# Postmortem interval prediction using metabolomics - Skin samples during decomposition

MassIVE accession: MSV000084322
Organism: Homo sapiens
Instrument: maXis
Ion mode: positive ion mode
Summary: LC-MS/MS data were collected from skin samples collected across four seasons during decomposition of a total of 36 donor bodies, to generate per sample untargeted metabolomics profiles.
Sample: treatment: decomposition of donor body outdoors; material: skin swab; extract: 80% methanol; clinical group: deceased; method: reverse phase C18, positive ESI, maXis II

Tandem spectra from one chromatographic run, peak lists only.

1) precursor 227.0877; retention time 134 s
96.0773	131
99.0385	135
123.0716	104
133.0698	121
139.0797	135
149.0592	181
163.0443	123
164.0311	119
166.0506	201
167.0228	148
178.0628	111
181.0929	126
191.1045	198
191.1434	165
193.0846	123
195.0444	99
209.0816	102
209.1198	135
209.1437	123
211.1754	145
221.0701	116
227.0872	999

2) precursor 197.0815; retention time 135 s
91.0497	94
91.0593	117
109.0576	86
111.0772	76
125.0583	127
127.0075	81
135.0828	69
139.0720	104
151.0434	396
153.0925	114
161.0947	73
161.1262	71
162.0881	111
179.0677	337
179.1118	149
181.0617	173
181.0914	235
182.0564	114
197.0843	999

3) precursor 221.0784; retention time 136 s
79.9374	268
122.0891	138
174.1323	357
176.0709	317
178.1180	918
187.1256	106
203.0689	999
203.1284	341
204.1418	276
205.0788	406

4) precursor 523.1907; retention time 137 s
195.1009	110
201.1079	96
238.0941	95
241.0173	101
246.1073	93
251.1306	191
267.1245	93
285.1324	80
294.0987	81
299.0402	91
311.1088	86
319.0729	95
319.9323	78
337.1033	999
338.1141	153
339.1566	105
341.9278	96
365.1447	115
389.1161	83
507.9486	131
510.4895	93
521.1638	141

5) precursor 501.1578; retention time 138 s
84.0823	82
100.0723	75
105.0249	83
161.1157	69
193.0854	81
210.0918	53
220.1537	68
241.0997	53
247.1054	57
253.0923	60
253.1326	52
255.0369	64
261.1026	56
313.0980	92
317.0856	92
350.0863	61
354.0605	54
365.1393	58
390.1193	70
410.2411	67
478.1838	67
501.1608	999

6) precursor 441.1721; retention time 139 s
129.0982	503
167.0593	511
179.0868	385
185.0706	456
186.0567	535
215.1238	464
227.0426	503
232.9895	582
233.0607	929
233.0762	999
241.1493	401
261.1541	519
279.1184	440
284.1864	440
289.0519	362
299.0293	401
303.0805	472
324.2036	464
394.1877	401
422.2551	417
439.1218	590
439.1610	889

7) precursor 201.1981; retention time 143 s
86.0965	80
93.0669	27
99.0688	27
99.0798	21
117.0913	37
121.1039	27
141.1314	30
155.1086	31
165.0878	17
167.0969	18
171.9698	21
181.0511	25
182.1148	44
183.0666	21
183.0925	29
183.1193	19
183.1421	61
184.1698	110
185.0722	36
185.1775	21
194.9950	33
201.1976	999

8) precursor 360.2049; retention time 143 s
86.0976	140
105.0377	142
139.0569	175
158.1244	136
163.0780	999
164.0795	115
166.1015	158
195.0987	103
201.1215	175
211.1424	101
229.1134	179
243.1326	105
245.1416	109
247.1252	146
253.0158	132
259.2235	101
269.0933	109
297.1679	105
317.1488	101
336.0435	154
342.1721	228
342.2046	545

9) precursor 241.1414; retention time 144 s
99.0363	46
101.0647	60
117.0903	41
121.0936	43
135.1198	40
155.0749	41
165.1305	48
167.0800	62
167.1045	35
180.1412	54
195.0982	40
202.1893	70
205.0799	36
207.1017	65
207.1361	39
215.0406	50
223.0896	34
223.1443	102
224.1432	56
225.1598	35
234.9887	33
241.1410	999

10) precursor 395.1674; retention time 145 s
93.0720	31
104.0759	38
107.0553	51
131.0551	30
163.0387	29
167.0706	46
181.0602	30
193.0659	32
207.1059	137
208.1483	47
208.9613	30
209.0115	30
209.0788	999
210.0743	72
216.0878	28
219.9779	32
239.1803	28
247.1331	29
265.0416	28
279.1270	34
282.0095	28
393.2079	332

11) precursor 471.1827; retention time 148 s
101.0253	68
166.0724	55
181.0513	81
183.1162	85
186.9954	54
205.0981	64
211.0900	90
230.0640	81
231.1715	57
234.0839	147
235.0929	86
243.0414	58
243.0869	77
259.0808	139
261.1128	260
283.1111	58
283.1586	56
301.0654	92
441.0706	61
441.1721	107
469.1602	138
471.1799	999

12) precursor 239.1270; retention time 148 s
91.0542	337
105.0328	86
109.0613	715
123.1191	628
126.0527	331
143.1061	344
163.0640	529
163.0807	999
164.0792	304
193.1269	291
205.1191	496
206.1588	437
221.0645	318
221.1170	384
223.0991	390

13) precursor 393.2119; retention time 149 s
123.0762	114
124.0740	166
136.0801	114
137.0631	102
149.0306	150
163.0295	127
165.0597	135
169.0355	108
170.0983	156
171.0732	120
188.1117	112
191.1016	104
195.0917	116
233.0784	120
249.1355	123
265.1954	116
328.1300	110
329.0403	193
366.2083	127
373.0663	135
373.2304	106
393.2115	999

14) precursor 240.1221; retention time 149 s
80.9591	200
96.0553	180
96.0891	142
97.0488	161
109.0340	132
123.0829	145
135.0715	155
163.0725	825
163.1055	171
164.0805	210
176.1508	161
179.0423	155
181.0854	187
194.9747	139
195.1236	174
199.0187	148
206.1510	139
221.1076	193
221.1388	132
223.1375	187
224.9085	64
240.1255	999

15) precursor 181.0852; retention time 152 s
113.0966	554
121.0489	692
123.0798	676
125.0992	753
141.9755	615
155.9549	999
159.9709	999
165.0896	600
170.1186	815

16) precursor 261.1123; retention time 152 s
95.0757	44
111.0860	58
117.0747	69
149.0951	59
171.0931	49
185.0308	51
185.1387	46
203.0793	69
209.1091	60
215.1272	59
221.0736	67
226.1099	57
226.9876	47
227.1418	65
235.0968	46
237.0719	51
242.1429	54
242.1843	79
243.0645	45
243.1268	65
244.1430	62
261.1117	999

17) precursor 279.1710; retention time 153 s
86.1012	999
94.0643	390
97.0266	214
98.9629	275
99.0781	291
108.0403	313
111.0415	395
119.0902	280
120.0673	225
153.1028	203
161.1897	258
163.0361	247
166.0837	275
193.0943	263
214.1228	379
219.0847	280
219.1742	225
249.1176	346
260.1651	247
261.1437	543
263.1153	390
263.1727	280

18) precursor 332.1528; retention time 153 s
112.0882	60
113.0625	54
118.9273	60
132.9916	73
137.0563	59
149.0610	999
150.0417	60
159.0948	84
177.0499	73
195.0909	94
199.9761	52
204.0666	56
221.0266	53
229.0776	70
236.0884	72
252.1509	58
253.1212	75
256.0586	64
313.1687	67
314.1577	62
314.1981	68
315.1307	131

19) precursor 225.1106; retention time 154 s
85.0620	599
109.1056	438
112.0350	381
112.0507	666
119.0920	618
123.0796	228
164.0702	447
167.0750	333
179.1115	438
181.0475	571
185.1217	418
189.0849	342
207.0857	400
207.1406	999
208.1418	647
209.1264	418
219.0979	523

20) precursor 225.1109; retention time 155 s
100.0467	114
134.0402	101
135.0821	89
139.1040	116
147.1041	116
151.0835	118
153.0880	85
161.0994	140
164.1483	114
165.0800	95
166.0722	111
178.0919	91
179.1077	83
180.0956	103
182.1353	78
188.0748	99
189.1315	206
190.1157	120
207.1344	89
209.0737	85
209.1146	171
225.1122	999

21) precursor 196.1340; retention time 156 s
125.9932	47
126.0474	42
149.0799	27
151.1180	102
152.0996	55
153.0560	52
159.0634	38
160.9821	69
165.0168	48
172.9765	38
174.0754	60
177.0210	29
179.1110	65
196.1330	999

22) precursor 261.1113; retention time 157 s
87.0689	56
93.0666	40
109.0984	29
119.0785	54
120.0825	35
121.0681	46
122.0529	37
130.0368	59
131.0579	50
163.1054	40
187.0192	73
191.1436	81
209.1146	46
215.0287	62
217.0182	57
224.1295	46
225.1360	40
235.0904	73
237.0400	46
242.0733	38
247.0907	45
261.1086	999

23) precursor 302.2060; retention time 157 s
86.0937	435
93.0740	275
97.0568	262
112.9772	373
121.0649	298
125.0902	284
143.1207	413
157.0141	249
162.0948	258
171.1158	999
172.1192	253
173.0397	315
186.1167	266
214.1687	435
227.1697	280
231.0553	275
256.1809	444
263.0742	351
267.1223	293
283.1433	280
285.0766	293
300.1962	342

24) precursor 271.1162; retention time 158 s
105.0337	180
125.0608	203
129.0214	174
131.0705	210
175.1067	216
182.0436	147
183.0435	206
185.0177	180
192.1698	157
194.1669	216
211.0993	213
212.1682	157
229.0150	236
231.0545	180
247.0263	999
253.1514	183
254.1217	288
254.1615	196
255.1225	180
256.1927	167
262.1098	177
269.1442	147

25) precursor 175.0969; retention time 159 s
95.0837	187
111.0790	81
114.0936	44
114.1313	63
128.0697	41
129.0230	37
129.0865	50
139.1196	37
157.0893	256
158.0832	42
175.0992	999

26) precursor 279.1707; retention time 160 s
84.0843	85
86.0976	382
109.9975	121
120.0555	94
120.0792	209
151.1093	94
166.0893	219
171.0967	87
176.0690	98
197.1148	81
205.0802	163
207.0674	91
217.1054	125
219.1052	87
225.1505	148
233.1473	118
233.1707	122
242.1097	112
249.0729	116
277.0652	162
277.1447	98
279.1744	999

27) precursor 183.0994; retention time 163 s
96.0516	54
125.0996	52
137.0779	52
141.9600	90
147.0839	59
149.0801	63
154.0638	44
155.0782	67
157.0551	48
159.9657	83
165.0555	64
165.0946	95
165.1384	101
166.1047	56
167.1038	106
172.0886	64
183.0994	999

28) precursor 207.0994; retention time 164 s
91.0449	154
95.0836	122
99.1056	61
111.0870	135
119.0718	370
127.0725	138
129.1194	263
149.0850	55
150.0555	183
163.1449	180
166.0669	363
169.0098	112
177.0634	218
187.0278	161
188.0733	347
189.0967	212
189.1280	193
196.9934	276
207.1025	999

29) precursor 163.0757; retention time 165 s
91.0523	681
105.0306	999
106.0403	790
139.9729	670

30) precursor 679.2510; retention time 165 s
97.0667	26
145.0772	25
229.1792	30
258.9850	29
299.1766	27
324.1489	25
337.0293	38
337.1053	512
338.1080	129
339.1099	68
343.1137	24
351.0914	25
365.0272	38
365.0530	63
365.1364	999
366.1436	321
367.1437	48
367.1874	37
417.6968	30
433.1056	37
519.1501	39
535.1497	36

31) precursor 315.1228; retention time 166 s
99.0466	40
103.0517	25
105.0337	45
106.0421	24
108.0563	26
120.0823	112
121.0780	33
148.9900	31
149.0609	999
150.0194	23
150.0605	84
151.0368	45
166.0837	64
175.0345	24
222.1146	25
241.0973	30
253.1503	23
261.1226	23
295.1012	26
296.2081	33
297.2219	30
313.1382	61

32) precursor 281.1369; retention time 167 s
85.1044	24
129.0600	25
141.0900	25
147.1177	30
152.1764	27
159.1231	25
165.0802	39
175.0247	29
177.1012	26
185.0926	24
185.1370	31
196.1351	27
201.0506	26
203.0750	29
203.1466	26
247.1328	28
247.1470	28
251.1009	42
265.1172	27
265.1447	43
265.2589	31
281.1349	999

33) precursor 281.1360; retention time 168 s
97.0995	76
105.0511	82
109.0637	101
109.1015	74
111.1220	76
123.0396	66
182.0656	67
198.1217	76
206.1518	75
207.0838	69
212.9878	67
235.0677	65
245.2216	75
247.1295	105
258.0874	70
262.1733	72
264.0730	72
264.1337	97
265.1353	121
266.0851	70
279.1641	78
281.1350	999

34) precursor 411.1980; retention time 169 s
89.1123	81
167.0665	58
179.0733	61
198.0824	80
209.1250	66
225.1097	66
227.1071	77
238.9454	67
244.1449	64
245.0971	63
249.1206	57
268.1280	80
294.2041	83
351.1355	72
369.2629	69
372.2013	57
374.0696	76
383.0815	60
391.1793	76
409.1671	157
409.2202	75
411.1949	999

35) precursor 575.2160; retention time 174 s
167.0722	87
181.0502	108
249.1063	112
250.1099	84
259.0882	131
261.0443	84
261.1158	252
262.1164	137
263.1205	116
265.1324	112
267.1294	71
268.1020	75
273.9988	81
329.1281	73
337.0986	547
341.0745	83
347.1374	73
364.1291	71
365.1355	999
366.1379	224
413.1555	140
414.1550	78

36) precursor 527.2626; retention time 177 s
133.0617	126
137.0612	196
163.0497	94
184.0787	82
193.0763	72
207.1453	65
267.1594	440
268.1606	65
269.1592	81
281.1442	148
283.1186	77
283.1458	120
315.0616	72
327.1645	121
328.1625	65
360.1418	74
365.0703	89
365.1402	999
366.1468	275
367.1491	66
510.1484	72
525.2709	135

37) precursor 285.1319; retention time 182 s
95.0741	60
99.0258	62
111.0785	57
111.1231	61
123.0909	53
161.0991	53
175.1091	53
177.1602	52
179.0672	58
191.1735	76
197.1222	90
200.9972	56
230.1162	56
234.1799	80
245.1005	79
250.1063	94
263.0548	62
267.1400	74
267.1970	93
268.1549	72
283.1526	165
285.1361	999

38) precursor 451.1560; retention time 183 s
127.0006	130
166.0615	118
167.0717	142
169.0880	111
185.0787	156
188.0946	108
203.1057	149
218.1039	113
239.0820	123
241.1457	109
253.1196	166
267.1679	137
285.1259	114
289.1035	127
291.0928	187
291.1223	196
292.1020	121
315.1340	149
435.2060	151
449.1726	158
449.2016	118
451.1585	999

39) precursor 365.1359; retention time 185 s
79.1076	25
84.0444	20
132.0913	19
171.1128	20
193.0663	19
200.1526	20
227.0536	22
251.1381	21
251.2082	20
258.1922	25
271.0836	26
293.2262	25
329.1800	23
346.1109	22
347.1902	21
348.2255	21
349.1356	26
349.1662	31
349.1839	27
363.1417	27
363.2318	27
365.1368	999

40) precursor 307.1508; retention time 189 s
105.0400	26
121.0796	22
134.0934	22
153.0385	20
178.1096	20
203.0600	19
207.1357	18
213.1441	24
219.0554	18
230.1488	18
231.1154	19
249.1532	25
250.1428	20
259.0583	28
271.1685	27
289.1302	29
289.2632	26
290.1765	27
305.1246	36
305.1790	20
305.2117	39
307.1523	999

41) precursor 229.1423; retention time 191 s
90.9488	286
109.1032	338
127.0826	333
132.9613	230
141.0707	291
149.0324	234
149.0608	483
150.0630	230
157.0992	300
173.1199	525
173.1382	342
175.1187	347
179.0601	309
181.0632	244
183.1859	230
195.0621	206
210.1630	234
211.0941	783
211.1684	249
212.1995	999
213.0737	272
213.2083	211

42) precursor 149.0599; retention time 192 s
105.0305	103
149.0611	999

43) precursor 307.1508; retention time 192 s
89.0524	55
115.0705	54
154.0783	103
154.1216	841
155.1229	209
172.1352	58
189.1012	60
196.1008	57
204.1248	57
219.0954	63
226.0907	78
241.0792	54
256.1458	56
271.1795	55
272.1326	58
287.1994	53
288.2010	147
290.2046	57
291.1161	76
305.1228	144
305.2449	55
307.1495	999

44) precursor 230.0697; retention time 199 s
88.0445	207
100.9979	207
103.1130	211
104.9880	207
105.0099	249
105.0325	999
106.0308	345
149.0440	262
149.0549	223
150.0396	287
150.0636	287
160.9923	236
163.0055	204
163.0276	788
167.0750	255
169.1245	207
170.1237	201
180.9903	198
197.0109	418
211.1302	498
215.0266	466
221.1578	195

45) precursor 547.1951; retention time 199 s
233.0481	31
233.0793	157
335.1567	21
337.1038	999
337.2027	37
338.1095	206
339.1193	31

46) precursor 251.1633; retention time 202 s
95.0833	182
105.0419	99
110.0602	133
119.0816	161
135.0508	180
147.1222	151
157.1056	109
163.0340	169
174.9640	86
178.1200	255
197.1326	180
214.1396	68
214.2253	208
217.1228	159
220.0925	114
233.1379	125
234.1866	330
235.1206	47
235.2063	94
249.2234	78
251.1642	999

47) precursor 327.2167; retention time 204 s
91.0572	364
105.0742	397
109.0508	355
109.0598	373
127.0792	313
158.1174	415
175.1484	500
187.1404	355
189.1307	327
207.1458	336
211.0576	331
214.1493	350
227.1681	490
229.0812	327
231.1633	327
263.1616	318
292.0968	331
307.1660	467
309.1720	551
310.2165	401
325.1673	999
325.2010	742

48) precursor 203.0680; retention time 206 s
86.0961	53
87.0308	105
88.9934	69
123.1164	92
127.0932	110
132.1049	70
158.0890	99
160.9818	44
163.0345	58
170.0582	91
179.0048	149
193.0668	113
193.1429	50
203.0654	999

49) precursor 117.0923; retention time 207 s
89.0631	200
101.0512	104
117.0909	999

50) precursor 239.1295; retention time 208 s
86.1083	211
87.0484	157
99.0730	171
105.0335	211
109.0947	202
113.1360	211
117.0919	208
125.1252	140
159.1204	131
163.0749	999
165.0748	154
167.0673	159
168.0703	185
178.0557	188
183.1080	196
200.1458	276
203.1461	194
220.0997	185
221.1596	202
222.1499	165
226.0676	145
239.1314	882

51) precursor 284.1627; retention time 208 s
93.0776	316
119.0739	308
121.1084	271
129.0956	341
135.0769	300
157.1441	296
190.0593	312
207.0637	574
223.1291	370
227.1132	449
231.0708	279
233.1998	320
247.0848	362
249.1495	316
265.1480	283
265.2509	999
266.1380	399
267.1662	358
267.2454	308
277.2328	391
282.1762	366
284.1666	920

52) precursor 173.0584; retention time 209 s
105.0321	732
126.0979	966
127.1015	500
136.0830	583
150.0148	999

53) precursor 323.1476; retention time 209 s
105.0336	55
106.0769	93
157.1043	56
167.0904	57
171.0762	53
175.1504	58
179.1347	70
183.1020	59
190.0704	57
251.1321	53
258.0729	57
265.1199	56
265.2550	71
276.0931	58
289.1333	76
299.0972	62
304.1596	66
306.2080	190
307.1254	77
321.1680	215
321.2730	56
323.1504	999

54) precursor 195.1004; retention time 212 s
109.0983	181
127.0401	113
135.0894	122
139.0799	140
150.0290	113
171.8093	44
178.1196	49
195.1022	999

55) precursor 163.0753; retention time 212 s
83.0895	186
105.0357	999
107.0734	269
120.0866	186
125.0710	140
135.1121	165

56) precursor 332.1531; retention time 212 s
79.0534	54
97.0923	57
99.0486	62
99.0861	78
105.0369	59
106.0224	64
124.0569	62
149.0617	999
150.0609	96
161.0802	58
165.0556	186
167.0628	59
172.1296	73
183.0816	63
186.1440	59
215.0590	62
225.0662	61
228.1580	55
230.1117	78
236.2184	59
282.1111	55
330.2586	99

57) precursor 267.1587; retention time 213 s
81.0672	73
97.0348	61
123.0232	39
127.0057	44
127.0745	48
139.0817	40
141.1282	52
150.1061	34
155.1123	42
181.0547	49
189.1349	41
193.0930	47
215.0239	51
223.1662	32
230.1254	39
247.0924	54
249.1503	53
249.1969	45
250.1363	33
251.1225	35
265.1223	37
267.1551	999

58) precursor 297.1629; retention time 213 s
99.0478	243
105.0342	427
109.0459	199
109.0694	228
139.1099	186
156.0791	212
191.0636	240
193.1296	186
211.0724	190
234.0696	424
237.0143	209
237.1415	196
247.0786	253
248.0997	234
253.1603	196
262.0996	999
279.1382	319
280.1190	237
281.2634	205
295.1539	509
295.1915	259
295.2341	370

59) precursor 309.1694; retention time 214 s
105.0751	64
109.1054	75
143.1155	64
153.0950	67
165.1271	72
189.1516	64
205.1246	58
206.1025	67
209.1572	58
210.1521	62
221.0813	60
238.9868	81
265.1784	78
266.1880	86
273.1793	79
275.1028	97
289.1705	60
290.2093	116
293.2010	69
301.2250	61
307.1596	74
309.1687	999

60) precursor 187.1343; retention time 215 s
84.0855	195
95.0858	214
99.0470	189
105.0326	186
108.0935	258
123.1134	127
129.0854	186
145.1071	115
153.1206	140
160.0200	164
163.1174	450
165.1049	115
168.1085	177
169.0751	143
169.1274	245
173.1126	223
181.1264	158
182.1161	124
184.0068	168
187.1304	999

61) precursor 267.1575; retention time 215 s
82.0632	44
83.0152	59
89.1050	54
101.0593	43
120.0868	40
138.8962	45
181.0884	43
181.1301	43
193.0051	47
193.0844	40
223.2054	57
229.1190	72
231.0820	45
233.1414	42
234.1309	41
234.1966	44
245.1083	43
249.1038	92
249.1416	116
249.1799	74
251.1965	59
267.1548	999

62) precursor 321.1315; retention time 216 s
130.0484	81
137.0362	68
149.0187	96
149.0636	81
149.0984	92
153.0791	66
160.9683	75
173.1190	65
175.0729	73
178.1127	66
200.1666	75
201.1512	71
212.1548	92
221.0853	100
223.1440	72
231.1366	76
266.0152	65
303.1740	94
306.2277	113
319.1430	125
319.1877	92
321.1298	999

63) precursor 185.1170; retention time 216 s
84.9574	127
99.0632	65
131.0919	57
139.0725	71
140.1158	73
145.0993	68
149.1026	67
163.0830	64
163.1060	137
164.1075	110
167.0791	79
167.1014	68
167.1192	78
167.1509	101
169.0825	23
169.1060	99
181.9512	93
185.1138	999
